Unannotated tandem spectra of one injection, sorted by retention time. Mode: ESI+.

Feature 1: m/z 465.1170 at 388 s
{"peakList": [[296.0874, 100], [366.2189, 100], [291.1943, 98], [211.1556, 88], [447.1849, 72], [120.0815, 65], [425.1557, 65], [383.1817, 58], [373.2003, 57], [363.0445, 54], [165.0969, 52], [116.1143, 51], [234.9115, 51], [98.0247, 49], [310.0003, 49], [348.2107, 46], [198.1242, 45], [277.1369, 45]]}

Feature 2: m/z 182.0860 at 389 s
{"peakList": [[153.0700, 100], [168.0966, 81], [167.0875, 74], [100.0402, 60], [155.0858, 59], [152.0650, 48], [115.0580, 43], [141.0731, 30], [141.0659, 27], [142.0782, 23], [97.9668, 22], [72.0486, 21], [137.1392, 15], [55.0556, 14], [128.0612, 14], [96.9745, 12], [100.9358, 12], [100.9558, 12]]}

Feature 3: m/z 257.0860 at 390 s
{"peakList": [[155.0869, 100], [91.0535, 79], [168.0951, 45], [141.0688, 40], [141.0785, 37], [142.0796, 35], [143.0841, 33], [131.0857, 32], [115.0546, 32], [105.0732, 29], [127.0603, 27], [117.0734, 26], [129.0681, 26], [183.1221, 25], [165.0701, 21], [91.0602, 20], [128.0589, 20], [128.0687, 19]]}

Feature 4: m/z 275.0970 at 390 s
{"peakList": [[105.0354, 100], [111.0870, 45], [91.0527, 39], [155.0845, 39], [91.0595, 37], [258.0930, 35], [203.0944, 29], [168.0965, 26], [230.0947, 26], [155.0925, 26], [211.1090, 24], [141.0766, 21], [143.0864, 21], [203.0838, 21], [230.1032, 21], [105.0699, 18], [193.1729, 17], [173.0972, 16]]}

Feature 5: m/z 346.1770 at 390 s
{"peakList": [[207.1075, 100], [300.1978, 84], [254.1876, 53], [300.1871, 37], [207.1210, 28], [254.2004, 25], [133.0696, 23], [124.9915, 22], [264.1910, 22], [265.2362, 21], [255.1950, 21], [147.0883, 20], [308.1584, 18], [211.1202, 17], [214.1561, 17], [157.1027, 16], [149.0191, 16], [301.1966, 15]]}

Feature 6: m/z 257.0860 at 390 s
{"peakList": [[91.0540, 100], [155.0848, 98], [143.0852, 55], [105.0350, 53], [141.0697, 48], [183.1170, 47], [168.0927, 41], [129.0676, 38], [117.0692, 32], [111.0873, 32], [196.0886, 28], [145.0343, 25], [153.0683, 24], [105.0665, 22], [111.0794, 21], [115.0589, 21], [142.0777, 20], [157.1024, 20]]}

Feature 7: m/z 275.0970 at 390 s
{"peakList": [[105.0334, 100], [91.0551, 62], [107.0504, 46], [143.0858, 38], [105.0721, 29], [111.0900, 26], [183.1174, 24], [229.1242, 22], [111.0785, 22], [193.1686, 20], [211.1103, 20], [155.0940, 19], [155.0862, 19], [229.1614, 18], [155.0800, 18], [203.0841, 16], [161.1016, 16], [93.0705, 16]]}

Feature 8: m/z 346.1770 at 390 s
{"peakList": [[254.1868, 100], [207.1093, 84], [300.1967, 81], [254.1974, 58], [255.1945, 31], [207.1221, 28], [285.0784, 26], [208.1167, 24], [221.0831, 24], [157.1017, 19], [301.1970, 19], [205.0445, 19], [159.0959, 18], [328.2017, 16], [148.1124, 15], [255.1798, 15], [287.1679, 15], [256.2148, 14]]}

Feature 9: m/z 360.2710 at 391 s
{"peakList": [[278.2230, 100], [301.2290, 26], [196.1441, 14], [114.0641, 9], [196.1522, 9], [319.2021, 8], [219.1512, 8], [279.2285, 7], [319.2189, 5], [233.2045, 4], [151.1232, 4], [319.2573, 4], [205.1285, 3], [137.0729, 3], [319.1898, 3], [167.1217, 3], [235.1419, 3], [175.1151, 3]]}

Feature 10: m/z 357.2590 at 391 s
{"peakList": [[259.2155, 100], [275.2126, 74], [205.1702, 53], [193.1318, 26], [178.1045, 20], [177.1412, 18], [123.0875, 17], [260.2253, 16], [260.2369, 16], [257.1188, 14], [287.2467, 14], [357.2605, 14], [195.1587, 13], [213.1304, 13], [342.0550, 12], [260.2163, 12], [145.0375, 11], [212.1187, 11]]}

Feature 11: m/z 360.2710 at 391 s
{"peakList": [[278.2238, 100], [196.1415, 34], [301.2276, 29], [196.1536, 12], [279.2341, 11], [319.1933, 9], [279.2232, 8], [114.0638, 7], [207.0770, 7], [319.2165, 6], [219.1589, 6], [279.1981, 5], [137.0781, 4], [222.1175, 4], [278.1599, 4], [114.0724, 3], [319.2290, 3], [155.0049, 3]]}

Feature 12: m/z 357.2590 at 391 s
{"peakList": [[259.2184, 100], [275.2126, 72], [104.0400, 33], [276.2244, 27], [275.1811, 25], [215.0233, 24], [205.1816, 23], [147.0127, 23], [276.2109, 19], [104.0317, 18], [287.2471, 18], [289.1978, 18], [128.1414, 17], [275.1263, 17], [95.0699, 16], [150.0337, 15], [317.1826, 15], [216.9639, 15]]}

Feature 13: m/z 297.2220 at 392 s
{"peakList": [[170.1166, 100], [112.1117, 44], [180.1384, 34], [152.1407, 28], [216.0701, 17], [279.2124, 15], [181.1493, 15], [100.1081, 14], [83.0860, 14], [280.1727, 13], [171.1143, 12], [187.1497, 12], [78.9922, 11], [107.0849, 11], [197.1258, 11], [109.0722, 10], [237.1279, 10], [215.1615, 10]]}

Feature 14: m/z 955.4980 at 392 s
{"peakList": [[453.3347, 100], [471.3450, 48], [454.3392, 20], [629.3693, 16], [611.3591, 14], [435.3249, 11], [472.3498, 10], [647.3775, 6], [630.3785, 5], [612.3639, 4], [809.4301, 4], [617.4094, 3], [810.4319, 3], [436.3251, 2], [809.4574, 2]]}

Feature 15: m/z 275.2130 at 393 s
{"peakList": [[177.1027, 100], [95.0241, 24], [111.0926, 24], [193.1711, 17], [194.1317, 5], [112.0598, 3], [173.0944, 2]]}

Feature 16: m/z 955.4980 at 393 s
{"peakList": [[453.3360, 100], [471.3456, 44], [454.3394, 27], [611.3586, 19], [629.3701, 17], [471.3625, 13], [472.3501, 11], [435.3243, 9], [647.3762, 5], [612.3566, 5], [630.3643, 4], [435.3415, 4], [809.4109, 3]]}

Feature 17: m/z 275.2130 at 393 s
{"peakList": [[177.1021, 100], [95.0246, 27], [111.0928, 14], [194.1315, 5], [193.1765, 5], [193.1662, 4], [112.0518, 3], [176.1168, 3], [83.0887, 3], [111.0616, 2]]}

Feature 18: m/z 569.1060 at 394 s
{"peakList": [[229.0479, 100], [453.1147, 15], [207.0657, 14], [453.1326, 13], [454.1197, 11], [149.0272, 8], [395.0684, 7], [230.0502, 5], [171.0063, 4], [486.2862, 4], [551.3044, 4], [386.2096, 3], [494.7281, 3], [505.0812, 3], [462.9695, 3], [551.1237, 3], [149.0184, 3], [317.2174, 3]]}

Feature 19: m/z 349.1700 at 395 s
{"peakList": [[331.1964, 100], [267.2213, 95], [267.2041, 88], [332.1974, 80], [335.1817, 79], [285.1903, 78], [85.0708, 69], [185.1266, 69], [91.0529, 67], [151.0779, 63], [144.0891, 58], [177.0720, 49], [199.1072, 48], [119.0903, 47], [191.1143, 47], [265.2344, 46], [331.2772, 45], [286.1803, 44]]}

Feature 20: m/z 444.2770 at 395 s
{"peakList": [[270.2399, 100], [270.2520, 50], [271.2463, 30], [265.1077, 16], [116.0724, 13], [116.0648, 10], [265.1236, 9], [116.0780, 7], [404.1944, 7], [100.1197, 7], [147.1222, 7], [265.1503, 7], [207.0747, 6], [145.0663, 5], [385.2957, 5], [339.2742, 5], [427.2180, 4], [296.1313, 4]]}

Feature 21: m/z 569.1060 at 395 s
{"peakList": [[229.0476, 100], [207.0641, 28], [453.1205, 20], [479.1332, 9], [454.1363, 9], [454.1183, 7], [230.0463, 7], [403.0988, 7], [143.0822, 6], [171.0057, 6], [208.0652, 6], [363.0639, 5], [459.7967, 4], [177.1168, 4], [339.0935, 4], [337.0333, 4], [175.0607, 4], [230.0668, 3]]}

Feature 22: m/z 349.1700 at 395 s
{"peakList": [[151.0790, 100], [107.0879, 86], [119.0895, 68], [188.1002, 62], [267.2170, 49], [285.1826, 49], [143.0854, 46], [153.1266, 44], [266.2296, 42], [185.1425, 40], [286.1811, 37], [151.0847, 37], [197.1290, 36], [213.0952, 34], [112.1123, 32], [183.1176, 31], [268.2148, 31], [81.0761, 29]]}

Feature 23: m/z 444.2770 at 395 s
{"peakList": [[270.2446, 100], [265.1083, 36], [207.0658, 20], [116.0711, 15], [265.0967, 13], [265.1465, 10], [271.2471, 10], [363.1057, 9], [436.7458, 9], [181.0810, 8], [444.2773, 7], [262.1751, 7], [403.2129, 7], [116.0654, 6], [383.2917, 6], [339.2088, 6], [271.2619, 6], [334.1806, 6]]}

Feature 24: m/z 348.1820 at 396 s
{"peakList": [[180.1112, 100], [123.0803, 92], [249.1070, 56], [307.1395, 53], [285.1878, 52], [331.1831, 52], [233.1508, 48], [182.1517, 42], [313.1732, 38], [331.2846, 36], [266.2184, 36], [150.1241, 35], [239.1828, 35], [257.2246, 35], [105.0702, 34], [205.1544, 34], [267.2140, 34], [330.1537, 34]]}

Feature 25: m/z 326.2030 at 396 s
{"peakList": [[111.0488, 100], [163.1098, 69], [145.1033, 58], [181.1256, 53], [191.1170, 38], [153.1350, 37], [121.1008, 34], [181.1151, 30], [122.1029, 24], [167.0694, 24], [163.1183, 23], [191.1049, 22], [135.1167, 22], [130.0832, 20], [107.0437, 20], [91.0596, 16], [100.1142, 15], [226.1778, 15]]}

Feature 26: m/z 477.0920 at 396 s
{"peakList": [[293.1504, 100], [357.1992, 84], [267.1008, 70], [272.1028, 62], [302.1931, 62], [314.1641, 58], [149.0303, 57], [296.1864, 57], [477.0984, 55], [399.1849, 54], [439.2329, 51], [413.2905, 47], [443.1313, 47], [250.1770, 46], [269.1053, 45], [294.2453, 45], [286.2445, 43], [288.1926, 42]]}

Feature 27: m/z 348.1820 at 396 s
{"peakList": [[330.2631, 100], [302.2213, 71], [331.1869, 64], [312.2563, 58], [123.0813, 54], [151.0736, 53], [105.0719, 50], [331.2663, 50], [231.0468, 49], [257.1854, 47], [285.1813, 46], [206.1115, 39], [266.2211, 36], [331.0673, 36], [107.0821, 35], [105.0394, 35], [190.1227, 33], [133.1018, 32]]}

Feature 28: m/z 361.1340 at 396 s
{"peakList": [[321.1332, 100], [321.1474, 48], [275.0918, 34], [181.1019, 30], [115.0498, 30], [263.1846, 28], [321.1161, 22], [133.0368, 20], [199.1422, 17], [279.1014, 17], [320.1960, 16], [204.1000, 15], [235.1642, 14], [343.1429, 14], [186.1249, 13], [263.1699, 12], [206.1162, 12], [238.0800, 12]]}

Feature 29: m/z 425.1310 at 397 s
{"peakList": [[367.1178, 100], [112.1170, 54], [368.1188, 49], [407.2238, 41], [225.1171, 40], [142.1670, 36], [332.1482, 33], [368.1320, 32], [152.0698, 31], [251.2121, 30], [121.0273, 29], [219.1050, 29], [306.1082, 29], [327.1122, 29], [367.1293, 29], [209.0303, 28], [226.0940, 28], [239.0704, 28]]}

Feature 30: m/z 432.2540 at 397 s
{"peakList": [[260.2101, 100], [268.1254, 78], [333.1821, 54], [391.2096, 49], [250.1194, 41], [333.1411, 41], [304.2027, 40], [251.1020, 37], [350.2058, 32], [391.1722, 29], [350.2422, 25], [253.2003, 25], [177.1234, 23], [414.2974, 23], [350.2288, 22], [391.2254, 21], [391.2511, 21], [414.3167, 21]]}

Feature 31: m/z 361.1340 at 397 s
{"peakList": [[321.1430, 100], [275.0893, 35], [264.2104, 34], [321.1287, 33], [234.1569, 33], [301.1904, 31], [263.1694, 30], [152.0608, 28], [243.0846, 27], [207.1540, 25], [264.2787, 24], [101.0377, 23], [303.1126, 21], [279.1873, 21], [333.1434, 21], [274.2229, 20], [279.2036, 19], [321.1567, 18]]}

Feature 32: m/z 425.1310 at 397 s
{"peakList": [[219.0993, 100], [367.1277, 75], [247.0564, 53], [367.1081, 46], [121.0328, 45], [142.1598, 35], [99.0441, 33], [353.1312, 30], [258.1677, 26], [112.1093, 26], [414.2020, 26], [225.1200, 25], [343.1681, 25], [162.0977, 24], [385.2160, 23], [238.1962, 22], [366.2419, 21], [219.1142, 20]]}

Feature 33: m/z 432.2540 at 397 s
{"peakList": [[391.2130, 100], [350.2470, 49], [251.1078, 44], [350.2095, 42], [268.1255, 41], [250.1228, 41], [432.2578, 36], [333.1877, 33], [168.0447, 33], [175.1218, 28], [350.1953, 26], [168.0356, 25], [81.0699, 23], [351.1346, 22], [279.2054, 21], [388.2953, 21], [159.1205, 20], [242.0923, 20]]}

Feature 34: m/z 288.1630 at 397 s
{"peakList": [[207.1528, 100], [125.0703, 82], [207.1443, 56], [270.2206, 42], [176.1567, 29], [155.0868, 19], [125.0778, 18], [99.0476, 15], [167.0955, 14], [197.0880, 13], [270.2349, 13], [199.1528, 12], [271.0137, 12], [206.0916, 12], [123.0443, 11], [260.2370, 11], [288.1618, 11], [218.1471, 11]]}

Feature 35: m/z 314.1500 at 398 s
{"peakList": [[232.1143, 100], [160.0824, 13], [233.1108, 12], [233.1215, 11], [159.0821, 8], [274.1558, 4], [158.1077, 4], [296.2325, 4], [240.1801, 4], [178.0865, 4], [238.1490, 3], [296.1680, 3], [112.1163, 3], [234.0437, 3], [287.1262, 3], [188.9998, 3], [132.0905, 3], [131.0859, 2]]}

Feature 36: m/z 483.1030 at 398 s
{"peakList": [[229.0480, 100], [207.0641, 42], [465.2196, 22], [296.2527, 22], [295.1156, 19], [98.1093, 17], [198.0958, 16], [213.0990, 14], [149.0212, 13], [187.1567, 13], [177.1168, 11], [83.0832, 11], [167.1167, 10], [251.1671, 10], [317.1136, 10], [265.1086, 10], [264.0229, 10], [367.1496, 10]]}

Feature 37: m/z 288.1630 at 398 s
{"peakList": [[207.1507, 100], [125.0696, 81], [270.2218, 68], [177.0595, 20], [218.1522, 15], [127.0621, 13], [271.2250, 13], [207.0721, 13], [131.0868, 13], [228.1468, 11], [97.0775, 10], [220.9277, 10], [129.0697, 10], [173.0964, 10], [176.0699, 9], [159.1199, 9], [98.0584, 9], [83.0890, 9]]}

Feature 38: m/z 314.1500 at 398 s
{"peakList": [[232.1113, 100], [159.0799, 61], [160.0852, 48], [115.0520, 6], [158.1038, 5], [185.0997, 5], [132.0905, 4], [253.1525, 4], [187.1113, 4], [131.0835, 4], [116.0647, 4], [233.1118, 4], [112.0406, 4], [145.0646, 3], [269.1884, 3], [145.1041, 3], [183.0225, 3], [171.0827, 3]]}

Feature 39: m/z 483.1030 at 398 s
{"peakList": [[229.0457, 100], [363.2131, 69], [207.0641, 54], [438.3073, 41], [427.8166, 38], [149.0242, 35], [123.0429, 34], [409.2568, 32], [425.1786, 32], [390.2667, 32], [170.0782, 30], [295.1215, 30], [207.0782, 29], [333.1992, 28], [179.0283, 28], [362.6771, 28], [465.2036, 25], [295.0991, 24]]}

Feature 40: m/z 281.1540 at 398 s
{"peakList": [[89.0357, 100], [140.1091, 49], [83.0852, 44], [83.0905, 21], [182.1195, 20], [112.1141, 19], [154.1230, 7], [141.1101, 7], [100.0405, 6], [253.2270, 6], [187.0738, 5], [210.1247, 3], [171.1095, 3], [117.0323, 3], [199.1458, 3], [202.0643, 3], [142.1198, 3], [134.0952, 3]]}

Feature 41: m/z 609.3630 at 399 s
{"peakList": [[303.1676, 100], [304.1654, 9], [304.1791, 7], [329.1518, 7], [329.1311, 5], [475.2416, 3], [249.1450, 2], [330.2039, 2], [385.2212, 2], [537.3009, 2]]}

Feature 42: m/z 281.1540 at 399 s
{"peakList": [[89.0353, 100], [83.0855, 41], [140.1076, 9], [112.1111, 5], [171.1170, 4], [55.0529, 3], [142.1246, 3], [55.0577, 3], [84.0936, 2], [264.1739, 2], [128.1037, 2], [253.2311, 2]]}

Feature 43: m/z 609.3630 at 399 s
{"peakList": [[303.1675, 100], [329.1348, 8], [304.1689, 8], [304.1802, 2]]}

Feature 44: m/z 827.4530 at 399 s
{"peakList": [[827.4634, 100], [265.1144, 3], [582.0828, 2], [397.1739, 2], [620.2346, 2], [211.1031, 1], [454.3362, 1], [701.2520, 1], [702.1983, 1], [544.3839, 1], [489.0988, 1], [639.6996, 1], [741.9400, 1], [647.4715, 1], [782.0799, 1], [184.0804, 1], [253.1471, 1], [453.3318, 1]]}

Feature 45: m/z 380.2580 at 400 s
{"peakList": [[100.1133, 100], [101.1143, 12], [245.0991, 9], [83.0853, 8], [153.1114, 6], [344.3254, 5], [344.2103, 5], [149.0166, 5], [212.0928, 5], [322.1633, 4], [252.0530, 4], [339.1635, 4], [298.1870, 4], [380.2631, 4], [340.1402, 4], [149.0219, 3], [149.0334, 3], [227.0338, 3]]}

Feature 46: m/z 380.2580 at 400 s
{"peakList": [[100.1133, 100], [83.0848, 15], [298.1803, 6], [333.0893, 6], [101.1136, 5], [207.0612, 5], [197.0690, 5], [321.1871, 4], [232.1747, 4], [363.2934, 4], [198.0700, 4], [253.1086, 4], [299.1544, 4], [179.0527, 3], [217.1038, 3], [213.0207, 3], [263.1723, 3], [308.2297, 3]]}

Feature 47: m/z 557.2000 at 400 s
{"peakList": [[367.1377, 100], [281.0996, 73], [299.1104, 68], [453.1758, 62], [385.1476, 60], [471.1841, 54], [195.0652, 15], [517.2371, 15], [368.1409, 14], [454.1771, 12], [471.2024, 12], [213.0739, 12], [386.1533, 11], [281.1155, 10], [472.1932, 9], [282.1046, 8], [303.1620, 6], [300.1277, 5]]}

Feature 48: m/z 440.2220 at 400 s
{"peakList": [[218.0808, 100], [300.1608, 81], [259.1175, 71], [177.0439, 63], [209.1991, 45], [259.1335, 35], [399.7078, 20], [418.2398, 19], [435.1518, 17], [399.2204, 16], [374.2500, 15], [210.1892, 15], [83.0919, 13], [135.9980, 12], [358.1736, 12], [177.0333, 12], [260.1226, 11], [277.0957, 11]]}

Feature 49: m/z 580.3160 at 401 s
{"peakList": [[303.1679, 100], [440.2456, 27], [440.7502, 19], [440.2700, 12], [580.3113, 10], [455.2532, 6], [235.0632, 5], [441.2460, 5], [302.1689, 5], [440.7692, 5], [303.1251, 4], [283.2074, 4], [301.1529, 4], [133.0959, 3], [282.1781, 3], [107.0519, 3], [301.1319, 3], [305.1888, 3]]}

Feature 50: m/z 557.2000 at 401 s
{"peakList": [[281.0982, 100], [385.1484, 94], [367.1361, 82], [299.1108, 60], [453.1732, 57], [471.1821, 33], [281.1101, 27], [368.1396, 23], [195.0652, 15], [299.1248, 15], [454.1774, 14], [213.0733, 13], [472.1850, 8], [282.1024, 7], [517.2548, 6], [277.1783, 5]]}

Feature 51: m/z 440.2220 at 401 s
{"peakList": [[218.0831, 100], [259.1151, 46], [177.0426, 45], [259.1265, 45], [132.0707, 21], [209.2001, 21], [343.3176, 20], [399.2105, 20], [435.1559, 20], [227.0856, 18], [300.1596, 18], [383.2088, 17], [209.2099, 16], [188.1083, 16], [353.0825, 16], [399.7054, 15], [313.0406, 14], [245.0533, 13]]}

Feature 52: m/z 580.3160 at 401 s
{"peakList": [[303.1691, 100], [440.2400, 6], [498.9750, 4], [300.1545, 3], [470.6634, 3], [477.1671, 3], [301.0783, 2], [99.0479, 2], [301.1460, 2], [269.1476, 2], [364.2124, 2]]}

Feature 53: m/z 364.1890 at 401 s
{"peakList": [[323.1561, 100], [268.2286, 87], [328.2513, 69], [116.0724, 54], [287.1691, 39], [159.1172, 14], [324.1687, 13], [291.1198, 12], [288.1810, 12], [237.0532, 12], [269.2355, 12], [207.1146, 10], [287.1805, 10], [147.0594, 9], [277.0706, 9], [301.1787, 9], [290.1523, 9], [105.0729, 9]]}

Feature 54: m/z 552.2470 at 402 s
{"peakList": [[155.0732, 100], [173.0815, 33], [493.7693, 28], [124.0876, 26], [156.0763, 24], [535.1595, 24], [256.1892, 22], [535.8563, 21], [149.0326, 21], [303.1679, 20], [437.1534, 20], [534.2534, 19], [173.0960, 19], [277.1349, 17], [552.2509, 17], [377.1294, 17], [340.2107, 16], [535.1818, 16]]}

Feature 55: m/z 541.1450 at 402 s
{"peakList": [[331.1088, 100], [524.2603, 54], [332.1179, 51], [305.1185, 48], [229.0562, 46], [374.2400, 42], [229.0649, 36], [470.7458, 33], [177.1137, 33], [418.1845, 31], [346.9670, 30], [304.1003, 29], [523.7496, 29], [524.3207, 29], [210.2243, 28], [531.8191, 28], [109.0721, 27], [449.1643, 27]]}

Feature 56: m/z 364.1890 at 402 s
{"peakList": [[323.1561, 100], [323.1447, 98], [287.1813, 85], [287.1677, 69], [268.2216, 33], [268.2326, 32], [159.1179, 31], [245.1850, 28], [328.2544, 21], [324.2236, 21], [149.0200, 18], [112.1097, 17], [230.1202, 17], [116.0681, 16], [197.0960, 16], [187.1124, 14], [283.1669, 14], [169.1112, 13]]}

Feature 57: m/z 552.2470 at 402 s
{"peakList": [[155.0772, 100], [303.1512, 66], [543.2925, 54], [535.2494, 45], [141.1191, 42], [305.1971, 34], [516.3474, 34], [114.0916, 32], [453.2356, 31], [411.3358, 30], [453.2198, 30], [327.1486, 28], [523.2695, 28], [244.0932, 26], [375.0784, 26], [449.1851, 26], [469.2231, 26], [424.2688, 25]]}

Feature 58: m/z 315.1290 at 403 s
{"peakList": [[187.0741, 100], [246.1509, 20], [200.1486, 17], [199.0744, 14], [298.2570, 9], [157.0641, 6], [213.0873, 6], [159.0842, 6], [171.0806, 6], [310.2066, 6], [188.0856, 6], [227.1481, 5], [147.0490, 5], [269.1558, 4], [199.0906, 4], [200.0806, 4], [145.0650, 3], [269.1865, 3]]}

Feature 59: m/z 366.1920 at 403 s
{"peakList": [[268.2244, 100], [290.2156, 72], [291.1905, 61], [116.0701, 61], [328.2584, 55], [121.0597, 54], [112.1172, 50], [287.1693, 47], [247.0880, 44], [265.1493, 43], [279.1288, 39], [105.0701, 37], [285.1486, 37], [112.1114, 34], [267.1585, 33], [147.0920, 32], [157.0898, 32], [309.1748, 32]]}

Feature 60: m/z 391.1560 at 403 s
{"peakList": [[273.1584, 100], [274.1610, 16], [274.1733, 14], [207.0711, 13], [310.2395, 12], [149.0274, 12], [246.1490, 11], [374.2462, 11], [362.1732, 10], [163.1003, 9], [182.1422, 9], [350.2060, 9], [193.0608, 8], [247.1566, 8], [331.1922, 8], [293.1394, 7], [261.8939, 7], [373.2958, 7]]}

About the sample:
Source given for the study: cover crops
Preparation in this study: Root exudates analyzed by UPLC coupled to Xevo G2-XS Q-TOF mass spectrometer in fast DDA mode.
Material: root exudate
Project: CoverCrop RootExudates LCMS/MS DDA
